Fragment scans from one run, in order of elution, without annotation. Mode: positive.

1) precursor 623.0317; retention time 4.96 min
623.0319 100
558.0154 27
541.0073 8
540.0042 79
478.9845 4
477.9860 32
475.9904 18
457.9784 5
455.9832 17
415.9662 12
413.9715 10
393.9639 17
353.9472 4
351.9528 7
331.9445 10
329.9480 4
291.9264 4
289.9319 6
269.9247 4

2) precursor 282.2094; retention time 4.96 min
282.2088 100
240.2483 4
211.1189 12
210.1088 6
135.0751 11
134.0715 91
95.0551 4

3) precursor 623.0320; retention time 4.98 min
623.0315 100
559.0174 3
558.0152 28
541.0068 10
540.0037 78
477.9857 32
475.9903 17
457.9779 6
455.9830 17
415.9667 11
413.9716 11
395.9603 3
393.9640 19
373.9568 4
353.9470 4
351.9513 6
333.9397 4
331.9444 10
291.9276 4
290.9149 3
289.9318 5
287.9361 3

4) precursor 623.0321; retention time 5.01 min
623.0314 100
559.0184 4
558.0154 30
541.0068 10
540.0042 85
478.9832 4
477.9858 34
475.9904 20
457.9799 5
455.9836 16
415.9677 12
413.9704 12
393.9645 19
373.9557 4
353.9460 4
351.9515 7
333.9402 4
331.9443 10
291.9268 4
290.9168 4
289.9310 6
269.9247 4

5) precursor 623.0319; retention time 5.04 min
623.0317 100
559.0194 4
558.0149 27
541.0074 9
540.0043 87
477.9856 33
475.9902 19
457.9790 6
455.9833 18
415.9663 12
413.9710 13
395.9608 4
393.9641 21
373.9576 4
353.9478 4
351.9516 7
333.9406 4
331.9450 10
329.9504 4
289.9321 6

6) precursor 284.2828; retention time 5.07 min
284.2828 100
282.2069 7
240.2576 3
135.0738 3
134.0716 11
102.0608 8
88.0455 3

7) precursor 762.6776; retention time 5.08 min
762.6744 100
760.7040 39
760.5269 3
759.6989 3
720.6262 4

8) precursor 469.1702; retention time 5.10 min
469.1700 8
392.1257 15
377.1153 9
252.0497 5
251.0582 18
250.0547 100

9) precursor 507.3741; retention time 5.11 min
507.3755 100
505.3754 2
468.2714 2
436.2852 4
336.2491 3
335.2495 2
109.0757 2

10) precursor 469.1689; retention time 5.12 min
469.1664 13
393.1285 5
392.1280 12
377.1157 12
343.1266 4
251.0568 19
250.0538 100
217.0697 4

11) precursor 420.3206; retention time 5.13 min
420.3216 100
350.2376 4
349.2322 14
348.2215 3
334.2076 1
308.1920 2
237.0981 1
114.1010 2

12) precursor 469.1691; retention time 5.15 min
469.1678 10
393.1305 5
392.1274 15
377.1150 10
252.0527 4
251.0573 19
250.0541 100
217.0719 5

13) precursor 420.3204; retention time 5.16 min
420.3202 100
350.2332 5
349.2321 17
348.2234 4
308.1935 2
114.1006 2

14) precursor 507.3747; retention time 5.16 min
507.3741 100
468.2739 2
436.2816 3
435.2874 1
365.2115 1
95.0536 1

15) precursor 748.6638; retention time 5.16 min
748.6619 100
746.6828 56
746.5919 4
745.6963 7
745.6507 6
745.4890 2
682.6588 4
664.0549 3
630.5655 3
629.5491 3
628.6025 4
627.6138 2
558.0095 3
454.2771 3

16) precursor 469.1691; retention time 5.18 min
469.1685 10
393.1293 5
392.1268 17
377.1159 10
252.0526 4
251.0570 17
250.0543 100

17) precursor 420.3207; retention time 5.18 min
420.3200 100
351.2399 1
350.2342 3
349.2325 14
348.2224 3
308.1893 2
114.1003 3

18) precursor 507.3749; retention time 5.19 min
507.3746 100
469.2887 1
448.3858 2
436.2855 1
435.2834 2
407.2477 1
365.2090 2
332.2340 1

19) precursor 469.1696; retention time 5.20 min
469.1683 7
393.1321 5
392.1277 15
377.1174 11
252.0513 5
251.0577 18
250.0542 100
217.0725 4

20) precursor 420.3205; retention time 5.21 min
420.3197 100
350.2301 6
349.2281 12
348.2289 5
308.1916 4
114.1016 13

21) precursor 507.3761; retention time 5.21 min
507.3742 100
448.3574 1
436.2830 1

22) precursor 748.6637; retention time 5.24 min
748.6641 100
746.6852 52
745.6649 4
706.6194 3
682.6495 2
664.0426 3
629.5459 3
628.5984 5
627.6110 2
613.5960 2
588.5092 2
587.5030 3
545.4681 2

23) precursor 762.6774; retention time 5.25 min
762.6781 100
760.6954 35
759.6453 3
696.6694 3
644.5670 3
643.6210 2
643.5609 3
642.6194 4
641.6246 3
144.0578 3

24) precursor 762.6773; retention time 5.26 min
762.6748 100
760.7019 34
760.5241 2
759.6933 4
759.5105 3
720.6203 3
643.5771 4
642.6213 3
641.6227 3

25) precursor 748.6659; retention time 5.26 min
748.6633 100
746.6820 61
745.6750 4
745.6233 3
630.5625 4
629.6076 3
629.5527 7
628.6054 3

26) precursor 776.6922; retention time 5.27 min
776.6906 100
774.7041 24
773.6852 6
772.6926 3
734.6469 3
657.5918 6
656.6357 3
655.6366 4

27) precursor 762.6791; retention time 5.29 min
762.6785 100
760.6990 38
760.5375 4
759.6811 7
759.6096 3
759.5288 2
720.6229 4
696.6686 5
643.5724 4
601.5204 2
121.0372 2

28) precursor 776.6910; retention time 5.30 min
776.6903 100
774.6945 24
658.5897 4
657.5741 5
656.6379 2
616.5402 3
121.0388 3
83.0537 2

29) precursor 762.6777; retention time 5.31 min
762.6786 100
760.6955 37
759.6571 7
759.5117 3
720.5950 3
697.6740 3
696.6647 2
643.6316 3
643.5696 3
642.6245 4
601.5208 3
121.0377 3

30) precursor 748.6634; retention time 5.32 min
748.6641 100
746.6807 57
745.6865 4
706.6199 3
664.0410 5
629.5441 5
628.6102 7
627.6126 3
587.5087 3
121.0378 3

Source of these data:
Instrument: impact HD
Run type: pooled QC
Title: Moorena bouillonii extracts
